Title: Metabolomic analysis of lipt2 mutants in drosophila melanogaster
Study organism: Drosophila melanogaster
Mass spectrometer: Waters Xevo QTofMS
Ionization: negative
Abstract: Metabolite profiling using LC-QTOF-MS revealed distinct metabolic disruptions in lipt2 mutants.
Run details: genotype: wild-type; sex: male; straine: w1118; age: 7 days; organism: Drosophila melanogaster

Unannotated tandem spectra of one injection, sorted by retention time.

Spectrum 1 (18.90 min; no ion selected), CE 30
strong (>30%): 59.017 92.927 94.925 99.923 108.902 110.897 116.928 116.973 160.841 168.835 170.837 172.825 192.958 217.004

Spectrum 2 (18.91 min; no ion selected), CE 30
strong (>30%): 92.929 94.925 108.903 110.897 116.929 141.014 170.829
medium (5-30%): 59.015 116.970 162.836 168.829 174.832 192.952 217.001

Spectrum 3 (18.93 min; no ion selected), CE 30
strong (>30%): 92.931 94.927 108.899 110.896 116.927 116.978 162.846 168.834 170.832 216.995
medium (5-30%): 59.013 99.925 146.869 168.916

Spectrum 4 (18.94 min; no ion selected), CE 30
strong (>30%): 59.014 92.925 94.926 108.902 110.897 116.928 168.837 170.838 172.833
medium (5-30%): 99.927 112.895 116.972 162.833 217.015

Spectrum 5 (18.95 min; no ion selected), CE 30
strong (>30%): 59.016 92.931 94.923 108.904 110.905 116.929 168.836 170.840 172.836
medium (5-30%): 102.956 144.868 174.830 192.959 258.766

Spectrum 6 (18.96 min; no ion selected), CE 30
strong (>30%): 59.013 92.930 94.928 108.902 110.898 116.927 162.842 168.850 170.831 172.826
medium (5-30%): 99.926 160.840 164.836 192.949

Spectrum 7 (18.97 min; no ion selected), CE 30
strong (>30%): 92.929 94.925 99.925 108.901 110.900 112.897 116.929 144.870 168.839 170.834 174.833
medium (5-30%): 59.014 132.947 172.834

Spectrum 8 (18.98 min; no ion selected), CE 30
strong (>30%): 59.016 92.928 94.927 108.902 110.900 116.930 162.841 168.842 172.835 174.829
medium (5-30%): 99.927 116.969 141.016 146.861

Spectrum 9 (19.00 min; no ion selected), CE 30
strong (>30%): 92.929 94.924 108.906 110.894 116.927 170.834
medium (5-30%): 59.014 112.896 116.970 134.894 160.844 162.834 168.836 172.832

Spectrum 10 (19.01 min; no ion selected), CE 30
strong (>30%): 92.929 108.904 110.898 116.931 168.849 170.836
medium (5-30%): 59.016 94.923 112.895 116.974 141.018 162.840 172.835 192.955

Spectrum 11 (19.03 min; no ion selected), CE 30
strong (>30%): 92.929 94.927 108.904 110.900 116.926 146.871 162.838 168.833 170.834 172.830 216.996
medium (5-30%): 59.019 160.848 242.791

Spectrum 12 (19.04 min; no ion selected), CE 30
strong (>30%): 92.929 94.926 108.903 110.899 116.929 134.897 162.844 168.838 170.839 172.833
medium (5-30%): 59.015 112.901 116.980 146.864
